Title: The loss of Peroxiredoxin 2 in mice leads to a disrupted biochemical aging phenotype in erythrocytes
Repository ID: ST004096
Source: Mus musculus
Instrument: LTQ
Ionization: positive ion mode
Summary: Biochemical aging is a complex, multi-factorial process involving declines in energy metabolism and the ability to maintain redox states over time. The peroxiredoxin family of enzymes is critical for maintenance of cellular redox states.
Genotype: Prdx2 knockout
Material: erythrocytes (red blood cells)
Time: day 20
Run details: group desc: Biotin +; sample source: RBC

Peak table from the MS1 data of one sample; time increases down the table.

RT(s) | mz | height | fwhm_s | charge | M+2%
313 | 828.8 | 5.0e4 | 2 | 1 | -
313 | 717.0 | 3.8e4 | 2 | - | -
313 | 879.9 | 3.6e4 | 2 | - | -
313 | 663.2 | 3.6e4 | 3 | - | -
313 | 823.3 | 3.4e4 | 1 | - | -
313 | 735.8 | 2.6e4 | 6 | - | -
313 | 687.0 | 2.2e4 | 1 | - | -
313 | 698.7 | 2.0e4 | 3 | - | -
313 | 448.2 | 1.6e4 | 2 | - | -
313 | 729.6 | 1.6e4 | 4 | - | -
313 | 675.8 | 1.5e4 | 2 | - | -
313 | 320.3 | 7.3e4 | 3 | - | -
313 | 235.2 | 6.9e4 | 3 | - | -
313 | 281.2 | 5.6e4 | 2 | - | -
313 | 195.2 | 5.1e4 | 15 | - | -
313 | 465.8 | 4.8e4 | 3 | - | -
313 | 800.5 | 4.3e4 | 3 | - | -
313 | 224.1 | 3.5e4 | 24 | - | -
313 | 602.4 | 2.6e4 | 2 | - | -
313 | 680.6 | 2.2e4 | 4 | - | -
313 | 405.2 | 2.1e4 | 4 | - | -
313 | 132.1 | 1.7e4 | 3 | - | -
313 | 610.1 | 1.4e4 | 4 | - | -
313 | 566.0 | 1.3e4 | 5 | - | -
313 | 453.8 | 6.5e4 | 2 | - | -
313 | 245.2 | 6.5e4 | 7 | - | -
313 | 413.3 | 6.4e4 | 15 | - | -
313 | 782.4 | 4.2e4 | 4 | - | -
313 | 793.5 | 4.1e4 | 3 | - | -
313 | 157.2 | 3.8e4 | 15 | - | -
313 | 663.5 | 3.5e4 | 4 | - | -
313 | 495.7 | 3.0e4 | 3 | - | -
313 | 237.2 | 2.4e4 | 6 | - | -
313 | 608.8 | 2.0e4 | 2 | - | -
313 | 535.3 | 1.6e4 | 3 | - | -
313 | 140.2 | 1.1e4 | 5 | - | -
314 | 791.9 | 5.7e4 | 5 | - | -
314 | 124.2 | 4.3e4 | 15 | - | -
314 | 568.2 | 3.0e4 | 3 | - | -
314 | 549.3 | 2.3e4 | 3 | - | -
314 | 519.2 | 2.0e4 | 4 | - | -
314 | 363.3 | 5.6e4 | 2 | - | -
314 | 168.1 | 5.1e4 | 5 | - | -
314 | 242.3 | 4.3e4 | 3 | - | -
314 | 241.3 | 4.1e4 | 3 | - | -
314 | 683.8 | 3.9e4 | 2 | - | -
314 | 231.1 | 3.8e4 | 8 | - | -
314 | 249.2 | 3.3e4 | 9 | - | -
314 | 600.2 | 3.0e4 | 6 | - | -
314 | 517.4 | 2.8e4 | 3 | - | -
314 | 266.3 | 2.6e4 | 12 | - | -
314 | 592.6 | 2.4e4 | 6 | - | -
314 | 496.4 | 2.2e4 | 7 | - | -
314 | 765.5 | 2.0e4 | 2 | - | -
314 | 885.7 | 1.9e4 | 3 | - | -
314 | 725.5 | 1.6e4 | 4 | - | -
314 | 570.3 | 1.5e4 | 3 | - | -
314 | 491.3 | 1.1e4 | 4 | - | -
315 | 357.3 | 7.0e4 | 4 | - | -
315 | 425.2 | 5.3e4 | 8 | - | -
315 | 773.6 | 4.9e4 | 3 | - | -
315 | 827.4 | 4.5e4 | 6 | - | -
315 | 265.2 | 4.3e4 | 3 | - | -
315 | 714.8 | 4.3e4 | 4 | - | -
315 | 428.1 | 4.0e4 | 3 | - | -
315 | 546.3 | 3.8e4 | 4 | - | -
315 | 709.7 | 3.7e4 | 2 | - | -
315 | 503.3 | 3.6e4 | 4 | - | -
315 | 263.2 | 3.3e4 | 4 | - | -
315 | 438.3 | 3.3e4 | 2 | - | -
315 | 498.3 | 3.1e4 | 4 | - | -
315 | 270.3 | 2.5e4 | 3 | - | -
315 | 527.8 | 2.3e4 | 4 | - | -
315 | 579.9 | 2.2e4 | 4 | - | -
315 | 797.7 | 1.6e4 | 3 | - | -
315 | 506.2 | 1.5e4 | 2 | - | -
315 | 494.3 | 1.3e4 | 5 | - | -
315 | 165.0 | 6.9e4 | 44 | - | -
315 | 439.3 | 5.3e4 | 4 | - | -
315 | 213.2 | 5.1e4 | 6 | - | -
315 | 366.2 | 4.7e4 | 3 | - | -
315 | 808.2 | 4.3e4 | 2 | - | -
315 | 364.2 | 3.4e4 | 4 | - | -
315 | 590.0 | 3.3e4 | 4 | - | -
315 | 682.6 | 2.3e4 | 2 | - | -
315 | 837.4 | 2.2e4 | 4 | - | -
315 | 492.3 | 2.1e4 | 4 | - | -
315 | 605.6 | 1.7e4 | 2 | - | -
315 | 595.4 | 1.6e4 | 5 | - | -
315 | 619.7 | 1.6e4 | 4 | - | -
315 | 621.6 | 1.5e4 | 3 | - | -
315 | 445.3 | 7.1e4 | 9 | - | -
315 | 863.1 | 6.7e4 | 5 | 1 | -
315 | 684.7 | 2.9e4 | 2 | - | -
315 | 783.6 | 2.4e4 | 12 | - | -
315 | 240.2 | 2.2e4 | 10 | - | -
316 | 271.3 | 7.2e4 | 5 | - | -
316 | 255.3 | 5.7e4 | 2 | - | -
316 | 424.1 | 4.7e4 | 5 | - | -
316 | 831.4 | 4.6e4 | 4 | - | -
